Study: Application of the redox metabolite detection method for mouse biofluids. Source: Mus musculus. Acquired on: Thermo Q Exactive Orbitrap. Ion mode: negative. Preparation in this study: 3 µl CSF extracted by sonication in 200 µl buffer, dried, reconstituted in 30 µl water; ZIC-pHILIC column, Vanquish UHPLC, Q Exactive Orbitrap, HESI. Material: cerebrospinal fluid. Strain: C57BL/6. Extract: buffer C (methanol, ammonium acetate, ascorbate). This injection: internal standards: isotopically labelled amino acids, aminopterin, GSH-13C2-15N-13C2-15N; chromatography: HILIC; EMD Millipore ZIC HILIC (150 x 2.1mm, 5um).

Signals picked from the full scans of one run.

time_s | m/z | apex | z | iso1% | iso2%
561 | 128.035 | 3.2e5 | - | - | -
561 | 175.085 | 2.9e5 | - | - | -
561 | 201.021 | 2.8e5 | - | - | -
562 | 394.965 | 3.3e6 | 1 | 14 | 10
562 | 375.038 | 1.1e6 | - | - | -
562 | 135.971 | 6.1e5 | - | - | -
562 | 306.986 | 2.6e5 | - | - | -
562 | 278.999 | 2.6e5 | - | - | -
562 | 174.999 | 2.1e5 | - | - | -
564 | 175.048 | 1.8e5 | - | - | -
565 | 341.109 | 2.9e5 | - | - | -
567 | 93.035 | 1.8e5 | - | - | -
568 | 389.034 | 2.6e5 | - | - | -
568 | 395.021 | 1.9e5 | 1 | 13 | -
570 | 119.035 | 3.9e5 | - | - | -
571 | 394.965 | 5.7e6 | 1 | 15 | 8
571 | 145.014 | 6.8e5 | - | - | -
571 | 306.985 | 4.3e5 | - | - | -
571 | 257.981 | 2.1e5 | - | - | -
577 | 87.009 | 5.2e5 | - | - | -
582 | 394.965 | 1.2e7 | 1 | 15 | 8
582 | 115.004 | 3.2e6 | - | - | -
582 | 359.043 | 1.5e6 | 1 | 11 | 2
582 | 145.014 | 1.2e6 | - | - | -
582 | 153.997 | 1.2e6 | - | - | -
582 | 306.985 | 9.8e5 | 1 | 10 | 10
582 | 373.039 | 9.5e5 | 1 | 38 | 89
582 | 87.009 | 9.1e5 | - | - | -
582 | 175.033 | 6.3e5 | - | - | -
582 | 175.018 | 6.0e5 | - | - | -
582 | 257.981 | 5.5e5 | - | - | -
582 | 358.047 | 3.8e5 | - | - | -
582 | 570.999 | 3.1e5 | 1 | 24 | -
582 | 175.032 | 3.0e5 | - | - | -
582 | 175.035 | 3.0e5 | - | - | -
582 | 127.999 | 2.4e5 | - | - | -
582 | 152.060 | 2.4e5 | - | - | -
582 | 332.063 | 1.9e5 | - | - | -
582 | 169.992 | 1.7e5 | - | - | -
588 | 99.009 | 4.2e5 | - | - | -
589 | 394.965 | 3.9e6 | 1 | 14 | 8
589 | 197.987 | 1.3e6 | 1 | 9 | -
589 | 351.057 | 9.8e5 | 1 | 12 | -
589 | 359.043 | 8.6e5 | 1 | 15 | -
589 | 373.039 | 4.1e5 | - | - | -
589 | 306.985 | 3.1e5 | - | - | -
589 | 175.017 | 2.9e5 | - | - | -
589 | 358.047 | 1.8e5 | - | - | -
591 | 101.024 | 7.2e5 | - | - | -
592 | 137.041 | 1.9e5 | - | - | -
594 | 71.014 | 2.2e5 | - | - | -
595 | 394.965 | 2.0e6 | 1 | 17 | 8
595 | 130.023 | 3.8e5 | - | - | -
597 | 94.981 | 3.0e6 | - | - | -
597 | 111.009 | 1.5e6 | - | - | -
597 | 85.029 | 6.2e5 | - | - | -
597 | 127.999 | 2.4e5 | - | - | -
602 | 91.022 | 9.8e5 | - | - | -
604 | 367.052 | 5.4e6 | 1 | 13 | 3
604 | 394.965 | 3.5e6 | 1 | 15 | 7
604 | 385.063 | 2.2e6 | 1 | 14 | 4
604 | 375.038 | 1.8e6 | 1 | 14 | 3
604 | 393.049 | 8.1e5 | 1 | 18 | -
604 | 89.024 | 6.5e5 | - | - | -
604 | 343.029 | 4.7e5 | 1 | 12 | -
604 | 374.042 | 4.4e5 | - | - | -
604 | 381.049 | 3.5e5 | 1 | 12 | -
604 | 363.038 | 2.8e5 | 1 | 18 | -
604 | 306.985 | 2.3e5 | - | - | -
604 | 392.052 | 2.2e5 | - | - | -
604 | 265.148 | 2.0e5 | - | - | -
604 | 294.994 | 1.9e5 | - | - | -
606 | 191.020 | 2.6e7 | - | - | -
606 | 209.030 | 6.5e6 | 1 | 6 | 2
606 | 85.029 | 1.2e6 | 1 | 5 | -
606 | 130.023 | 8.3e5 | 1 | 3 | -
606 | 423.040 | 6.5e5 | - | - | -
606 | 117.019 | 6.4e5 | 1 | 9 | -
606 | 71.014 | 4.9e5 | - | - | -
606 | 441.050 | 3.9e5 | - | - | -
606 | 218.031 | 3.9e5 | - | - | -
606 | 119.035 | 3.3e5 | - | - | -
606 | 121.029 | 3.2e5 | - | - | -
606 | 149.034 | 1.9e5 | - | - | -
608 | 401.058 | 2.6e6 | 1 | 16 | 5
609 | 87.009 | 5.5e6 | 1 | 3 | -
609 | 383.047 | 2.3e6 | 1 | 13 | 3
609 | 419.068 | 1.4e6 | - | - | -
609 | 405.029 | 4.8e5 | - | - | -
609 | 502.980 | 2.8e5 | - | - | -
609 | 443.014 | 2.5e5 | 1 | 14 | -
611 | 427.054 | 2.1e6 | 1 | 14 | 3
611 | 426.058 | 5.4e5 | - | - | -
612 | 409.043 | 5.3e6 | 1 | 15 | 4
612 | 391.033 | 3.6e6 | 1 | 14 | -
612 | 408.047 | 1.3e6 | - | - | -
612 | 390.037 | 8.9e5 | - | - | -
612 | 425.003 | 3.4e5 | 1 | 24 | 17
612 | 420.072 | 1.8e5 | - | - | -
613 | 147.030 | 2.1e7 | 1 | 5 | -
613 | 129.019 | 1.6e7 | - | - | -
613 | 87.009 | 6.2e6 | 1 | 3 | -
613 | 111.009 | 2.8e6 | - | - | -
613 | 165.041 | 2.2e6 | 1 | 6 | -
613 | 99.009 | 2.0e6 | 1 | 4 | -
613 | 192.023 | 1.8e6 | 1 | 20 | -
613 | 101.024 | 1.8e6 | - | - | -
613 | 145.014 | 1.3e6 | - | - | -
613 | 75.009 | 6.5e5 | - | - | -
613 | 83.014 | 6.5e5 | - | - | -
613 | 105.019 | 4.1e5 | - | - | -
613 | 281.028 | 3.3e5 | 1 | 11 | -
613 | 130.999 | 3.0e5 | - | - | -
613 | 361.039 | 2.7e5 | 1 | 38 | -
613 | 406.032 | 2.2e5 | - | - | -
613 | 424.042 | 2.0e5 | - | - | -
613 | 251.017 | 2.0e5 | - | - | -
615 | 425.038 | 3.5e5 | 1 | 10 | -
617 | 152.981 | 3.9e5 | - | - | -
620 | 163.025 | 1.2e6 | - | - | -
620 | 207.015 | 8.4e5 | 1 | 7 | -
620 | 75.009 | 6.5e5 | - | - | -
620 | 407.028 | 4.9e5 | - | - | -
621 | 394.965 | 1.4e6 | - | - | -
622 | 105.019 | 6.7e5 | - | - | -
624 | 94.981 | 2.9e6 | - | - | -
624 | 91.022 | 8.9e5 | - | - | -
628 | 367.052 | 1.9e6 | 1 | 15 | -
628 | 395.969 | 2.9e5 | - | - | -
637 | 133.014 | 4.9e5 | 1 | 5 | -
637 | 172.958 | 1.8e5 | - | - | -
639 | 173.009 | 7.7e5 | 1 | 7 | -
639 | 365.037 | 2.6e5 | 1 | 16 | 5
643 | 393.012 | 1.8e5 | - | - | -
646 | 117.019 | 2.8e5 | - | - | -
646 | 480.983 | 1.8e5 | - | - | -
648 | 391.033 | 1.0e6 | 1 | 12 | 3
648 | 115.076 | 3.4e5 | - | - | -
648 | 390.037 | 2.6e5 | - | - | -
648 | 88.988 | 2.2e5 | - | - | -
650 | 94.981 | 2.7e6 | - | - | -
650 | 437.019 | 2.1e6 | 1 | 14 | 4
650 | 179.056 | 4.5e5 | - | - | -
650 | 75.009 | 3.5e5 | - | - | -
650 | 121.030 | 3.2e5 | - | - | -
650 | 135.034 | 2.7e5 | - | - | -
650 | 96.970 | 2.6e5 | - | - | -
652 | 135.030 | 5.9e7 | 1 | 5 | 1
652 | 207.015 | 1.4e7 | 1 | 7 | 1
652 | 89.024 | 5.3e5 | - | - | -
652 | 456.993 | 3.9e5 | 1 | 16 | -
652 | 117.019 | 3.9e5 | - | - | -
652 | 415.037 | 3.4e5 | - | - | -
652 | 110.025 | 2.4e5 | - | - | -
654 | 459.001 | 7.6e5 | - | - | -
655 | 143.108 | 6.4e5 | - | - | -
655 | 452.982 | 2.7e5 | 1 | 21 | 3
657 | 423.023 | 2.8e7 | 1 | 14 | 3
657 | 175.025 | 1.9e7 | 1 | 7 | -
657 | 422.027 | 7.2e6 | - | - | -
657 | 394.965 | 1.4e6 | 1 | 14 | 9
657 | 391.033 | 1.3e6 | 1 | 15 | -
657 | 407.028 | 8.6e5 | 1 | 12 | 3
657 | 135.024 | 3.8e5 | - | - | -
657 | 379.033 | 3.7e5 | 1 | 10 | -
657 | 390.037 | 3.6e5 | - | - | -
657 | 351.038 | 3.5e5 | 1 | 13 | -
657 | 425.038 | 3.3e5 | 1 | 8 | -
657 | 367.052 | 2.2e5 | - | - | -
657 | 409.044 | 2.0e5 | - | - | -
657 | 381.049 | 1.9e5 | - | - | -
657 | 406.032 | 1.8e5 | - | - | -
657 | 427.054 | 1.8e5 | - | - | -
659 | 157.012 | 4.3e5 | - | - | -
659 | 310.988 | 2.3e5 | - | - | -
666 | 391.033 | 9.6e5 | - | - | -
666 | 228.997 | 7.8e5 | 1 | 8 | -
666 | 390.037 | 1.9e5 | - | - | -
672 | 135.971 | 7.1e5 | - | - | -
676 | 118.999 | 3.7e5 | - | - | -
685 | 394.966 | 5.3e6 | 1 | 15 | 8
685 | 191.020 | 1.5e6 | 1 | 6 | 1
685 | 129.019 | 9.2e5 | - | - | -
685 | 306.986 | 3.7e5 | 1 | 12 | 9
690 | 88.988 | 3.4e5 | - | - | -
692 | 175.025 | 2.0e7 | 1 | 7 | 1
692 | 135.971 | 9.1e5 | 1 | 3 | -
692 | 115.004 | 6.8e5 | - | - | -
692 | 367.052 | 4.6e5 | 1 | 12 | -
692 | 351.057 | 3.1e5 | 1 | 12 | -
692 | 396.961 | 2.6e5 | - | - | -
692 | 121.029 | 2.6e5 | - | - | -
692 | 306.985 | 2.1e5 | - | - | -
698 | 288.950 | 6.0e5 | - | - | -
698 | 209.030 | 5.6e5 | 1 | 7 | -
698 | 210.972 | 3.6e5 | - | - | -
701 | 88.988 | 3.3e6 | 1 | 2 | 1
701 | 165.041 | 1.2e6 | 1 | 5 | -
701 | 265.020 | 5.0e5 | 1 | 9 | -
701 | 200.965 | 2.5e5 | - | - | -
701 | 110.970 | 1.9e5 | - | - | -
705 | 115.076 | 3.1e5 | - | - | -
707 | 138.971 | 6.8e5 | - | - | -
707 | 129.019 | 5.7e5 | - | - | -
707 | 313.004 | 4.9e5 | 1 | 7 | 2
712 | 96.960 | 6.3e5 | - | - | -
712 | 121.030 | 2.9e5 | - | - | -
714 | 118.942 | 3.0e5 | - | - | -
716 | 394.965 | 2.6e6 | 1 | 15 | 8
716 | 306.985 | 1.9e5 | - | - | -
718 | 129.019 | 5.9e5 | - | - | -
727 | 90.971 | 2.5e5 | - | - | -
727 | 145.014 | 2.3e5 | - | - | -
731 | 129.019 | 6.5e5 | - | - | -
733 | 175.025 | 1.3e7 | 1 | 7 | 1
733 | 135.030 | 4.1e5 | - | - | -
736 | 115.004 | 4.5e5 | 1 | 4 | -
736 | 351.057 | 1.9e5 | 1 | 15 | -
740 | 111.009 | 3.4e5 | - | - | -
742 | 129.019 | 8.3e5 | - | - | -
742 | 173.009 | 5.1e5 | - | - | -
743 | 394.966 | 1.4e6 | 1 | 15 | 8
751 | 135.030 | 3.5e5 | - | - | -
751 | 110.025 | 2.2e5 | - | - | -
755 | 394.965 | 8.7e5 | - | - | -
755 | 116.983 | 3.5e5 | - | - | -
757 | 175.025 | 1.2e7 | 1 | 7 | 1
757 | 351.057 | 1.8e5 | - | - | -
762 | 116.983 | 3.9e5 | - | - | -
762 | 145.014 | 2.0e5 | - | - | -
771 | 115.076 | 3.0e5 | - | - | -
772 | 394.966 | 1.3e6 | 1 | 15 | 8
773 | 129.019 | 4.2e5 | - | - | -
775 | 189.004 | 3.4e5 | 1 | 8 | -
777 | 91.022 | 8.2e5 | - | - | -
777 | 117.019 | 2.0e5 | - | - | -
782 | 394.965 | 1.8e6 | 1 | 17 | 7
784 | 121.030 | 2.7e5 | - | - | -
803 | 156.943 | 2.3e5 | - | - | -
806 | 115.076 | 3.0e5 | - | - | -
810 | 100.986 | 2.2e5 | - | - | -
812 | 175.025 | 7.0e7 | 1 | 7 | 1
812 | 394.966 | 6.5e6 | 1 | 15 | 7
812 | 135.030 | 3.0e6 | 1 | 5 | -
812 | 135.971 | 2.4e6 | - | - | -
812 | 115.004 | 2.3e6 | - | - | -
812 | 191.020 | 1.9e6 | 1 | 6 | -
812 | 351.057 | 1.2e6 | - | - | -
812 | 129.019 | 1.0e6 | 1 | 6 | -
812 | 145.014 | 5.3e5 | - | - | -
812 | 306.986 | 5.0e5 | - | - | -
812 | 367.052 | 4.7e5 | - | - | -
812 | 332.063 | 4.4e5 | - | - | -
812 | 121.030 | 2.7e5 | - | - | -
812 | 163.025 | 2.3e5 | - | - | -
812 | 88.988 | 2.0e5 | - | - | -
812 | 278.999 | 1.8e5 | - | - | -
812 | 113.024 | 1.8e5 | - | - | -
817 | 94.981 | 2.1e6 | - | - | -
817 | 90.971 | 2.2e5 | - | - | -
820 | 394.966 | 8.6e5 | 1 | 16 | 9
820 | 351.057 | 3.8e5 | 1 | 13 | -
820 | 359.043 | 2.1e5 | - | - | -
823 | 89.024 | 3.3e5 | - | - | -
828 | 394.966 | 8.4e5 | 1 | 15 | 7
828 | 351.057 | 1.9e5 | - | - | -
832 | 110.025 | 2.1e5 | - | - | -
832 | 111.009 | 1.8e5 | - | - | -
841 | 90.971 | 2.0e5 | - | - | -
842 | 145.098 | 2.1e5 | 1 | 7 | -
844 | 172.958 | 6.1e5 | - | - | -
844 | 154.947 | 2.1e5 | - | - | -
845 | 94.981 | 2.0e6 | - | - | -
845 | 91.022 | 8.3e5 | - | - | -
845 | 115.076 | 3.0e5 | 1 | 9 | -
847 | 111.009 | 1.9e5 | - | - | -
848 | 135.030 | 3.0e5 | - | - | -
853 | 89.024 | 3.6e5 | - | - | -
859 | 115.076 | 3.1e5 | - | - | -
869 | 175.025 | 1.0e7 | 1 | 6 | 1
869 | 129.019 | 3.0e5 | - | - | -
878 | 117.019 | 2.0e5 | - | - | -
880 | 121.030 | 2.6e5 | - | - | -
880 | 110.025 | 2.3e5 | 1 | 7 | -
881 | 135.030 | 3.1e5 | 1 | 7 | -
884 | 183.113 | 2.2e5 | - | - | -
884 | 173.104 | 2.2e5 | 1 | 8 | -
887 | 91.022 | 7.1e5 | - | - | -
889 | 121.030 | 2.5e5 | - | - | -
898 | 91.022 | 7.0e5 | - | - | -
898 | 115.076 | 2.9e5 | - | - | -
898 | 135.030 | 2.9e5 | - | - | -
900 | 394.966 | 7.0e5 | - | - | -
907 | 135.030 | 3.2e5 | - | - | -
909 | 222.915 | 1.9e5 | - | - | -
913 | 89.024 | 3.2e5 | - | - | -
916 | 394.965 | 1.3e6 | 1 | 14 | 8
919 | 91.022 | 7.8e5 | - | - | -
919 | 115.076 | 2.9e5 | - | - | -
919 | 90.971 | 2.2e5 | - | - | -
925 | 135.030 | 3.1e5 | - | - | -
936 | 94.981 | 1.8e6 | - | - | -
939 | 135.030 | 3.2e5 | - | - | -
951 | 175.025 | 1.3e7 | 1 | 7 | 1
951 | 394.965 | 2.0e6 | 1 | 15 | 10
951 | 135.971 | 7.0e5 | - | - | -
951 | 115.004 | 4.2e5 | - | - | -
951 | 135.030 | 3.9e5 | - | - | -
951 | 306.985 | 1.8e5 | - | - | -
955 | 121.030 | 2.5e5 | - | - | -
957 | 94.993 | 2.1e5 | - | - | -
960 | 129.019 | 2.4e5 | - | - | -
963 | 90.971 | 2.1e5 | - | - | -
967 | 110.025 | 2.2e5 | 1 | 7 | -
967 | 128.035 | 1.9e5 | - | - | -
969 | 115.076 | 2.9e5 | - | - | -
970 | 91.022 | 7.1e5 | - | - | -
970 | 135.030 | 3.3e5 | - | - | -
970 | 117.019 | 1.9e5 | - | - | -
970 | 111.009 | 1.8e5 | - | - | -
972 | 100.986 | 1.9e5 | - | - | -
973 | 94.981 | 1.8e6 | - | - | -
976 | 91.022 | 7.3e5 | - | - | -
981 | 129.019 | 2.1e5 | - | - | -
987 | 143.108 | 4.7e5 | - | - | -
989 | 175.025 | 6.2e6 | 1 | 7 | 1
989 | 394.965 | 9.1e5 | - | - | -
989 | 135.971 | 5.3e5 | - | - | -
989 | 115.076 | 3.0e5 | - | - | -
990 | 94.993 | 2.5e5 | - | - | -
990 | 129.019 | 2.5e5 | - | - | -
992 | 94.981 | 1.8e6 | - | - | -
995 | 135.030 | 2.9e5 | - | - | -
1001 | 143.108 | 4.5e5 | - | - | -
1001 | 90.971 | 2.2e5 | - | - | -
1004 | 89.024 | 3.4e5 | - | - | -
1005 | 143.108 | 4.8e5 | - | - | -
1017 | 90.971 | 2.1e5 | - | - | -
1020 | 135.030 | 3.0e5 | - | - | -
1028 | 91.022 | 7.4e5 | - | - | -
1028 | 129.019 | 2.1e5 | - | - | -
1029 | 135.030 | 2.9e5 | - | - | -
1035 | 328.925 | 1.8e5 | - | - | -
1044 | 94.981 | 1.7e6 | - | - | -
1050 | 394.965 | 2.3e6 | 1 | 15 | 10
1050 | 135.030 | 3.0e5 | - | - | -
1050 | 90.971 | 2.0e5 | - | - | -
1052 | 94.993 | 3.1e5 | - | - | -
1055 | 117.019 | 1.8e5 | - | - | -
1056 | 91.022 | 6.9e5 | - | - | -
1058 | 115.076 | 2.8e5 | - | - | -
1064 | 135.971 | 4.0e5 | - | - | -
1064 | 147.030 | 1.9e5 | - | - | -
1065 | 121.029 | 2.1e5 | - | - | -
1067 | 110.025 | 2.1e5 | - | - | -
1068 | 135.030 | 2.7e5 | - | - | -
1073 | 143.108 | 4.3e5 | - | - | -
1075 | 129.019 | 2.0e5 | - | - | -
1079 | 250.948 | 1.9e5 | - | - | -
1082 | 94.981 | 1.6e6 | - | - | -
1082 | 115.076 | 2.7e5 | - | - | -
1084 | 135.030 | 3.2e5 | - | - | -
1085 | 100.986 | 1.9e5 | - | - | -
1093 | 94.993 | 3.4e5 | - | - | -
1099 | 135.030 | 3.0e5 | 1 | 5 | -
1102 | 91.022 | 7.5e5 | - | - | -
1102 | 115.076 | 2.7e5 | - | - | -
1109 | 94.981 | 1.5e6 | - | - | -
1111 | 115.076 | 3.2e5 | - | - | -
1111 | 121.030 | 2.4e5 | - | - | -
1117 | 100.986 | 2.1e5 | - | - | -
1123 | 135.030 | 2.9e5 | - | - | -
1123 | 89.024 | 2.7e5 | - | - | -
1129 | 94.993 | 3.6e5 | - | - | -
1133 | 135.030 | 2.5e5 | 1 | 7 | -
1138 | 91.022 | 7.1e5 | - | - | -
1138 | 135.030 | 3.0e5 | - | - | -
1138 | 115.076 | 2.5e5 | - | - | -
1141 | 100.986 | 4.0e5 | - | - | -
1142 | 394.965 | 8.4e5 | 1 | 15 | 8
1145 | 140.978 | 3.6e5 | - | - | -
1145 | 122.968 | 3.3e5 | - | - | -
1147 | 94.993 | 3.6e5 | - | - | -
1151 | 394.965 | 5.6e5 | 1 | 16 | 10
1154 | 140.978 | 1.2e6 | - | - | -
1162 | 91.022 | 7.4e5 | - | - | -
1165 | 100.986 | 4.9e6 | - | - | -
1167 | 115.076 | 2.9e5 | - | - | -
1170 | 897.708 | 2.2e5 | - | - | -
1173 | 685.778 | 3.4e5 | 1 | 14 | -
1173 | 135.030 | 2.8e5 | - | - | -
1174 | 100.986 | 5.8e6 | - | - | -
1174 | 91.022 | 8.1e5 | 1 | 3 | 4
1174 | 115.076 | 2.7e5 | - | - | -
1175 | 665.780 | 3.5e5 | - | - | -
1180 | 228.932 | 7.7e6 | 1 | 2 | 2
1180 | 188.939 | 5.9e6 | 1 | 2 | 1
1180 | 122.968 | 5.7e6 | 1 | 1 | 1
1180 | 140.978 | 4.5e6 | 1 | 1 | 1
1180 | 206.950 | 3.3e6 | 1 | 3 | -
